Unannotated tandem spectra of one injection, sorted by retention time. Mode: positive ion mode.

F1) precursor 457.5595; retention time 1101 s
121.0171:100,122.0251:1,301.3365:2,439.3169:1

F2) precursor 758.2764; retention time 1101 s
124.9999:2,146.9821:1,147.0659:2,149.0451:6,184.0736:100,207.0330:1,221.0845:4,223.0641:6,225.0433:5,266.9995:6,281.0516:12,285.0103:10,299.0622:7,341.0184:28,355.0704:40,359.0292:17,371.1021:2,400.9848:1,415.0360:1,429.0893:9

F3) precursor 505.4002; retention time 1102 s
249.1490:13,293.1727:16,329.3410:15,362.0485:17,417.1269:14,418.2872:13,420.2282:25,421.0139:26,429.3748:20,445.0678:26,446.2852:20,447.3333:30,449.4698:17,463.0025:17,469.2475:22,472.9961:13,487.3875:99,488.4943:42,491.9512:21,496.7785:100,497.5714:30,499.5206:15

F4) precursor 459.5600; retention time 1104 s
110.1086:1,121.0140:8,122.0368:5,123.0166:100,124.0059:3,301.3535:2,321.3954:2,427.5028:1,441.3580:1,442.3581:2

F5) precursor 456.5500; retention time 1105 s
121.0019:100,122.0915:2,438.3158:1,439.2868:1

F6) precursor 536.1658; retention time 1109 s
147.0659:16,149.0451:43,167.0557:4,207.0325:2,221.0848:13,223.0641:9,225.0434:3,239.0956:3,281.0517:100,297.0830:1,299.0621:57,326.9662:13,341.0184:17,344.9769:14,355.0703:3,359.0293:9,399.0064:1,415.0374:49,503.1087:3

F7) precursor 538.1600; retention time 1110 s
147.0659:25,149.0451:76,150.0439:9,151.0418:19,221.0847:17,223.0670:12,281.0517:96,282.0522:46,283.0490:100,299.0620:51,300.0627:25,301.0594:59,326.9657:9,328.9640:18,341.0181:10,343.0160:22,344.9768:9,346.9748:20,361.0269:12,415.0366:12,416.0381:15,417.0353:87

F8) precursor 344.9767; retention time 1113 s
106.1357:16,139.1818:5,173.0421:5,197.1293:10,203.9893:4,221.1884:7,227.2606:11,231.1179:12,257.0492:13,263.2674:17,269.1808:9,271.1890:22,281.1938:6,285.1693:26,287.2839:33,289.2619:14,301.1042:15,304.0303:43,307.0282:8,309.3416:6,327.0497:100,328.0065:85

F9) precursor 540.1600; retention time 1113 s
147.0660:17,149.0451:45,149.0623:12,150.0441:11,151.0417:34,223.0794:12,281.0518:27,282.0520:27,283.0490:100,284.0491:34,285.0462:35,299.0620:15,300.0624:17,301.0596:56,302.0597:19,303.0572:26,343.0156:13,345.0146:12,346.9744:13,417.0357:21,418.0361:19,419.0336:65

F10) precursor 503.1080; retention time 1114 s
147.0660:36,149.0452:99,167.0558:10,221.0847:28,225.0435:2,239.0957:7,281.0518:100,299.0622:56,324.9870:2,326.9665:34,341.0185:26,344.9770:36,359.0293:16,399.0052:2,415.0376:56

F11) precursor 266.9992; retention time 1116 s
110.9469:19,123.1092:63,145.0363:11,145.8622:3,153.1874:8,168.1956:4,176.1572:8,177.2144:14,182.1171:4,191.1491:5,193.1645:30,209.1141:21,210.8771:20,219.9914:16,221.1288:19,225.0221:3,231.1494:7,239.2932:12,248.2281:8,249.1208:100,249.9219:6,258.9809:29

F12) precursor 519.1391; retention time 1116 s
119.9361:2,147.0658:17,149.0450:48,166.1646:2,167.0549:4,221.0852:13,223.0635:4,225.0426:5,248.9827:3,265.0188:3,281.0514:100,288.1312:2,299.0619:56,302.2980:2,326.9656:18,341.0188:12,344.9768:17,352.8640:2,359.0317:7,364.0282:2,383.4387:2,415.0384:19

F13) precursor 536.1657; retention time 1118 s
147.0660:16,149.0452:42,167.0558:4,207.0330:1,221.0848:14,223.0641:10,225.0431:3,239.0955:3,281.0518:100,297.0838:1,299.0622:56,326.9665:14,341.0185:15,344.9770:14,355.0703:2,359.0293:9,399.0038:1,415.0375:47,503.1081:3

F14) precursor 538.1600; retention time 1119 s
147.0657:27,149.0451:69,150.0434:7,151.0417:21,221.0850:16,223.0670:12,223.0774:12,281.0515:92,282.0519:44,283.0487:100,299.0618:49,300.0627:24,301.0596:56,328.9642:16,341.0178:10,343.0161:20,344.9767:7,346.9750:19,361.0267:12,415.0358:13,416.0379:12,417.0352:86

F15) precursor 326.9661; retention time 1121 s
89.1254:22,123.1575:17,133.1275:10,151.0922:16,175.0398:16,177.2280:31,199.1712:19,208.1053:9,209.2600:8,235.2448:23,239.0151:17,242.9148:8,251.0003:71,260.2134:13,267.2262:44,277.2183:10,281.0184:31,285.1787:9,286.1355:21,295.3095:17,309.3150:100,310.2781:20

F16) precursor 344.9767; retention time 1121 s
109.0861:8,115.1539:12,128.1372:9,137.0669:11,139.0326:3,151.0281:16,199.0150:4,204.1373:9,213.1933:10,217.0814:12,244.1106:15,257.2045:17,260.2164:32,281.9967:8,284.0820:12,285.1060:15,299.1260:22,301.1061:3,304.0939:29,309.2174:39,327.0687:100,328.3062:18

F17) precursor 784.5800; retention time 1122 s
184.0586:100,185.0720:24,186.0487:10,686.9132:3,725.7656:1

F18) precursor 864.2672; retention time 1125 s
147.0662:5,149.0443:8,151.0469:4,221.0845:10,223.0630:11,225.0421:10,237.0799:58,266.9991:15,273.0878:4,281.0513:33,285.0099:25,299.0633:18,322.3756:4,338.9163:4,341.0182:46,355.0701:100,359.0299:20,383.2736:5,415.0392:8,429.0903:11,525.7422:5,529.0224:4

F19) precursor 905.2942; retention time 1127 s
441.4459:15,528.2685:18,529.4405:13,533.2601:15,648.1849:17,752.8799:14,764.5340:17,779.9683:14,780.5947:100,781.5859:35,782.6601:27,804.8199:17,817.0490:37,820.4992:33,844.2055:54,845.2101:33,846.5144:35,847.8527:20,879.3807:27,887.0727:31,887.7148:53,888.7805:39

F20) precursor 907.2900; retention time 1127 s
355.1928:13,502.2959:16,504.4210:30,602.3930:17,624.3935:50,626.7164:12,650.5027:19,688.5186:34,725.6041:14,778.2767:12,780.6656:13,781.6826:18,787.7913:24,804.7104:24,820.4272:20,822.6037:20,846.6373:54,847.6375:100,851.5510:69,856.6317:14,865.1145:18,889.5589:20

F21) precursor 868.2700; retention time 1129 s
354.9830:16,356.0648:14,357.0855:24,358.0071:14,359.0475:10,373.1581:7,431.1906:6,445.1166:5,447.2083:12,448.2164:5,505.1519:9,506.1745:5,507.1631:7,579.2241:6,580.1883:5,581.1389:10,782.7042:24,783.5654:10,817.8890:12,819.1617:100,832.5084:4,833.3520:19

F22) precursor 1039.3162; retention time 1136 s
463.4102:44,468.1627:23,526.9600:14,594.2653:18,700.4160:12,780.6764:14,781.6732:27,839.5042:10,905.3375:11,911.6740:11,920.6509:33,921.3493:23,922.1205:41,953.7078:100,954.5912:24,956.6213:20,962.9218:39,964.1182:14,976.6068:18,980.5769:32,1002.6827:14,1020.9664:13

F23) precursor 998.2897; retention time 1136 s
147.0656:10,149.0453:23,221.0842:10,223.0640:13,225.0427:12,266.9988:27,268.0008:9,281.0516:41,282.0521:16,285.0099:43,286.0111:14,299.0616:25,300.0619:8,341.0178:52,342.0186:29,355.0703:100,356.0710:60,359.0292:37,360.0293:19,415.0390:5,429.0915:9,430.0885:10

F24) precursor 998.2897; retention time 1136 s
147.0657:5,149.0450:15,207.0323:4,221.0847:7,223.0638:10,225.0430:12,239.0959:2,265.0192:2,266.9993:24,268.9777:2,281.0515:38,285.0100:33,299.0618:23,324.9864:3,326.9646:3,341.0182:55,344.9769:3,355.0701:100,359.0289:32,371.1009:4,415.0370:6,429.0888:11

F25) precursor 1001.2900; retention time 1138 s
281.0179:9,282.0351:9,340.9646:6,355.0583:17,356.0114:13,357.0408:13,371.0156:10,372.1182:8,373.0864:9,429.0123:19,430.0510:22,431.0491:19,432.0158:12,445.1392:5,446.1433:8,447.1716:5,503.1152:14,504.1220:16,505.0704:20,506.0656:17,965.4138:36,966.2122:100

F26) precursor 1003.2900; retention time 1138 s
281.0455:8,282.0475:8,283.1129:10,343.0066:8,355.0307:9,356.1331:12,357.0372:16,358.0989:9,371.0336:8,429.0775:12,430.0901:16,431.0895:24,432.0894:23,433.1115:13,503.1617:8,504.1177:10,505.1115:24,506.1076:26,507.1069:14,966.5862:13,967.5272:58,968.2653:100

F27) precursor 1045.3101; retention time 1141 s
598.9327:5,635.4924:6,687.4461:9,727.6669:8,782.4467:9,806.7128:7,807.5136:14,866.5510:5,872.6805:5,905.9751:15,942.6623:8,957.7573:8,960.7526:9,985.6523:8,987.7242:19,992.5107:6,994.1968:100,1003.3619:6,1010.1389:14,1026.9709:5,1028.5515:12,1029.5973:6

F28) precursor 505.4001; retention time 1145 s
221.1483:15,223.1481:10,281.0869:60,282.0949:46,283.0434:100,284.1203:8,299.1638:11,300.1083:9,301.0773:20,341.0949:8,342.9533:14,415.0090:7,416.2017:7,417.0685:61,418.0812:7,445.4967:7,446.1869:6,447.2448:9,487.4288:27,488.4453:22,496.8446:24,497.5263:8

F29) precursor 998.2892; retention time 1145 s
138.9820:2,147.0654:6,149.0450:18,207.0320:5,221.0843:9,223.0642:9,225.0432:11,266.9991:23,281.0514:38,285.0099:35,299.0616:22,324.9856:3,326.9658:3,341.0182:56,344.9782:4,355.0702:100,359.0292:33,371.1009:3,400.9858:3,415.0416:6,429.0888:12,990.1611:2

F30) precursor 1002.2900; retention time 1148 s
149.0452:54,266.9916:26,281.0542:42,283.0506:49,285.0096:50,299.0597:35,341.0190:75,342.0171:60,343.0143:59,355.0699:83,356.0685:66,357.0686:100,359.0305:37,360.0308:29,360.8290:26,361.0256:31,480.8321:26,540.9818:30,602.2446:27,656.1346:30,813.0541:25,957.9514:29

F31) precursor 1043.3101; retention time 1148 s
236.9184:24,368.3182:32,440.0121:35,579.4409:24,581.5422:26,679.1252:26,743.1195:46,881.5035:25,891.3127:35,922.6070:63,940.2911:34,949.6971:28,958.5857:62,961.1960:29,984.6946:32,986.1202:76,1006.5825:28,1007.9594:24,1010.8461:47,1015.4272:28,1021.7185:63,1025.5746:100

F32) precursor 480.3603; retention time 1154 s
115.0570:1,151.0624:2,168.0853:100,224.0943:23,407.2880:3,424.2734:24

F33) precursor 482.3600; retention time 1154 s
168.0580:50,169.0614:24,170.0548:100,224.1206:1,226.1175:4,482.3588:3

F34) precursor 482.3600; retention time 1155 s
115.0682:2,116.0640:1,151.0352:1,153.0244:2,168.0942:57,169.1057:32,170.0275:100,224.0785:10,225.0966:10,226.0819:21,408.2549:2,409.2894:3,424.2951:3,425.3235:18,426.2772:23

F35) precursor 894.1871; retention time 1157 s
146.9824:7,147.0658:24,149.0450:69,167.0553:8,207.0323:6,221.0849:42,225.0422:13,239.0950:12,281.0520:16,285.0131:5,299.0624:8,326.9673:6,341.0180:9,400.9866:16,460.9530:28,475.0080:6,534.9709:41,594.9380:65,608.9855:11,625.5016:7,668.9561:100,781.3826:6

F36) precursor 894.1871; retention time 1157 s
622.9952:1,669.0161:1,682.9966:2,757.0340:8,771.1504:2,787.0824:1,808.6088:6,809.5487:1,834.5966:1,837.4217:2,838.5986:2,844.4796:4,845.0994:35,857.5051:1,858.5542:18,859.1768:100,861.0374:21,877.0334:72,877.8234:3

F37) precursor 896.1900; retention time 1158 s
758.1706:2,759.1541:6,768.8059:1,773.2340:3,788.3623:1,789.1968:2,836.6145:1,847.0236:32,847.6531:1,859.4360:3,861.0739:100,863.0789:19,877.8836:5,879.0946:65,880.3602:1

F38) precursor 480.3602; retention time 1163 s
151.0081:2,168.0450:100,224.0929:23,407.3309:2,424.2744:23

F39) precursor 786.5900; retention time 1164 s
184.0223:100,185.0167:27,186.0507:10,727.5565:2

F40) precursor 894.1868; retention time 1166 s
756.9469:1,771.0458:17,787.0074:36,788.1673:1,808.5401:3,809.6010:1,836.5095:1,837.4510:7,838.5484:4,845.1470:7,859.0688:9,861.0864:4,875.5804:5,877.0027:100

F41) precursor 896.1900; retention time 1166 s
759.2438:1,772.0603:1,773.1677:10,787.2713:3,788.3259:7,789.1707:27,790.2066:1,807.0544:1,837.6212:1,846.6005:3,847.2123:5,861.2344:6,863.1854:3,877.4617:5,878.9940:100,879.8416:3,880.9782:2

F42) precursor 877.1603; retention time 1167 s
451.2204:25,478.5140:23,508.7271:17,509.3897:65,771.1041:100,787.1534:77,791.8577:31,792.7203:35,794.5942:54,795.6052:41,806.6499:22,816.6271:19,817.5620:46,818.6735:75,819.6400:26,820.6153:20,840.6497:61,841.6104:42,845.0932:26,858.7515:24,859.6067:98,860.4260:27

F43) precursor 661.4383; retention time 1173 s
437.1880:3,493.2512:35,549.3141:100,605.3770:97,661.4390:38

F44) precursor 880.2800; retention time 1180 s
280.9897:7,283.1021:5,355.0070:44,356.0258:21,357.0299:30,371.0710:5,372.0989:5,429.0836:8,430.0244:4,431.1080:6,445.1291:5,447.0892:6,503.0912:8,504.0738:7,505.1072:14,577.1224:4,578.2704:7,579.0753:14,801.1620:4,815.6418:7,816.4755:26,817.1805:100

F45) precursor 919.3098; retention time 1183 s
609.0380:6,697.2543:7,743.0649:5,756.9678:17,807.2752:9,818.4150:7,831.0111:100,833.5305:84,834.7104:25,858.9007:5,859.8105:5,860.7542:15,861.4473:8,862.5002:30,863.4838:12,875.6157:7,880.1578:7,882.5460:5,895.7563:4,899.7223:5,900.4041:5,901.6865:17

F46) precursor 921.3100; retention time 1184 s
265.1170:10,549.0162:11,621.3769:11,664.4656:13,738.5356:13,757.3527:12,759.1185:21,791.5787:18,808.2188:18,832.1842:25,833.1435:100,836.4227:35,840.7026:60,841.6578:48,860.6659:23,861.5281:29,863.0143:11,863.7606:13,865.7198:24,902.7488:38,903.7108:50,904.6287:11

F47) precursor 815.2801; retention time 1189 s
146.9818:66,152.0049:13,184.0724:44,227.8207:13,287.0983:14,303.1666:12,313.2120:12,474.2257:11,548.7520:14,631.4984:21,632.5077:29,756.5084:32,796.5772:100,797.5794:65,804.6041:14,807.1580:12

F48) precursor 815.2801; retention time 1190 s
184.0585:4,185.0206:3,383.0857:2,511.3867:2,530.5178:2,609.4507:2,631.5741:4,674.3947:2,685.3084:3,694.6331:2,715.4959:2,730.6418:3,742.6479:2,755.5281:100,756.5536:94,757.5833:9,771.7291:4,779.1570:2,788.3781:4,796.6787:19,797.5461:20,798.6568:2

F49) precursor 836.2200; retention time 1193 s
184.1362:28,185.0379:4,311.3420:2,399.3015:2,431.1573:2,591.4263:2,622.9038:2,699.0609:7,713.1284:7,729.1050:16,745.1693:1,750.7506:3,751.7709:4,754.6937:2,776.6511:21,777.4394:7,783.0389:2,787.1780:9,801.0646:7,802.8654:2,818.0701:16,819.1912:100

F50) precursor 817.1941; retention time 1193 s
623.0041:4,633.4565:3,634.4731:2,697.0635:5,711.0728:14,727.0444:8,757.4896:100,758.4869:50,759.1251:2,785.0419:6,799.1465:5

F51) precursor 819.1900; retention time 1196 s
102.1378:5,130.0655:5,146.9823:10,184.0734:100,262.2533:60,264.2688:22,405.0170:5,471.9499:6,503.2468:7,572.3324:6,573.7038:6,635.5325:16,707.3651:6,759.5211:28,760.5201:9,781.7200:6

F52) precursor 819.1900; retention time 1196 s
184.1029:11,262.2770:11,263.3327:3,264.3063:5,625.1461:7,638.6266:37,639.7693:20,640.7871:4,656.7999:14,657.7472:6,699.1668:16,712.1215:7,713.1844:59,727.2670:5,728.4158:9,729.1809:44,758.5154:18,759.6710:100,760.7026:19,787.1524:31,801.2540:22,803.1726:8

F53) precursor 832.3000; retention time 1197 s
281.0300:4,355.0629:2,371.0938:2,429.0955:6,445.0746:2,478.2974:1,503.0704:14,519.1869:1,649.5699:14,741.0688:16,773.5392:100,774.2040:1

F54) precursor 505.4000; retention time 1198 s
168.1200:57,221.0704:10,224.2552:8,253.1357:9,281.1459:42,282.9661:56,299.1088:11,301.9932:9,340.9329:9,343.0170:12,416.5125:8,417.1280:36,426.2542:12,445.2349:22,447.3795:20,450.3932:17,469.2585:16,486.7640:9,487.4284:63,488.3242:29,496.9205:100,497.8665:8

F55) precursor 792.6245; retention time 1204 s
95.0852:1,104.1070:6,124.9998:2,146.9825:1,184.0736:57,250.2533:12,262.2534:100,264.2689:4,280.2638:10,368.3896:3,478.3298:6,600.6092:2,612.6066:2,614.6238:4,630.6183:3,774.5680:1

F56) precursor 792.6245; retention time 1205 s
184.0622:9,262.2509:50,264.2304:1,280.2961:1,478.3328:7,526.3799:1,600.6992:3,612.6645:100,614.6514:13,625.9893:1,630.6671:33,651.5601:4,663.8495:1,732.5925:1,733.5914:7,734.6381:10,756.7382:4,757.5980:2,774.7097:19

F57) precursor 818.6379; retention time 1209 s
126.0035:4,136.8599:4,184.0735:100,184.1889:3,262.2538:20,397.8367:4,424.7715:4,454.5352:4,478.3297:15,504.3430:12,506.3986:4,535.1401:4

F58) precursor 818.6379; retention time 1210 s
184.1021:7,262.2083:5,478.3507:7,479.2529:3,504.4072:9,506.5505:2,562.4205:5,595.9823:2,626.6251:2,638.5803:16,640.6097:3,656.7417:5,677.1761:2,690.0692:2,758.7037:11,759.5818:18,760.5954:100,782.6864:7,783.5820:9,799.6999:3,800.7167:3,801.6357:2

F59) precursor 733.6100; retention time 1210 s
124.9998:2,184.0733:100,185.0770:26,186.0777:11

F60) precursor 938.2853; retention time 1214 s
147.0665:5,149.0452:13,207.0334:5,221.0855:6,223.0639:11,225.0434:9,237.0797:61,247.1734:3,266.9990:22,281.0516:36,285.0104:31,299.0624:20,311.0994:3,324.9851:4,341.0182:57,355.0703:100,359.0290:26,371.0983:3,415.0378:4,429.0892:12,437.9879:3,828.1620:3

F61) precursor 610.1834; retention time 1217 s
147.0660:5,149.0451:14,167.0556:1,221.0848:33,225.0433:2,239.0955:8,266.9995:13,281.0518:22,285.0103:20,299.0622:12,326.9663:3,339.0394:1,341.0186:1,344.9773:3,355.0704:100,356.0708:1,400.9853:16,415.0375:11,418.9960:4,489.0567:2

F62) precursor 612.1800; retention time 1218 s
147.0658:7,149.0451:18,221.0847:38,222.0855:10,223.0809:16,239.0953:9,266.9991:11,268.9964:9,281.0516:19,282.0517:7,283.0488:15,285.0099:17,286.0107:7,287.0070:14,299.0613:11,301.0593:9,355.0703:63,356.0710:40,357.0682:100,401.9854:5,402.9827:20,417.0354:13

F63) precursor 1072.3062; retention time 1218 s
267.2406:13,281.2420:10,341.1477:10,355.0886:62,356.2763:41,371.0851:4,372.1133:20,430.2128:45,446.1936:5,496.3898:7,503.1132:17,504.1817:27,651.7014:6,726.1685:27,742.3291:18,800.2969:9,1036.5342:24,1037.7723:39,1038.4371:100

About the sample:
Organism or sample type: Homo sapiens
Acquired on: LTQ Velos ETD
Preparation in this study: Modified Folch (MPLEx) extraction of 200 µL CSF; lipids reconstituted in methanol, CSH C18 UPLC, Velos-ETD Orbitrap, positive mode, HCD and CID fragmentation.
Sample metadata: material: cerebrospinal fluid; method: lipidomics LC-MS/MS positive mode; clinical group: reference population (no known metabolic disease)
Data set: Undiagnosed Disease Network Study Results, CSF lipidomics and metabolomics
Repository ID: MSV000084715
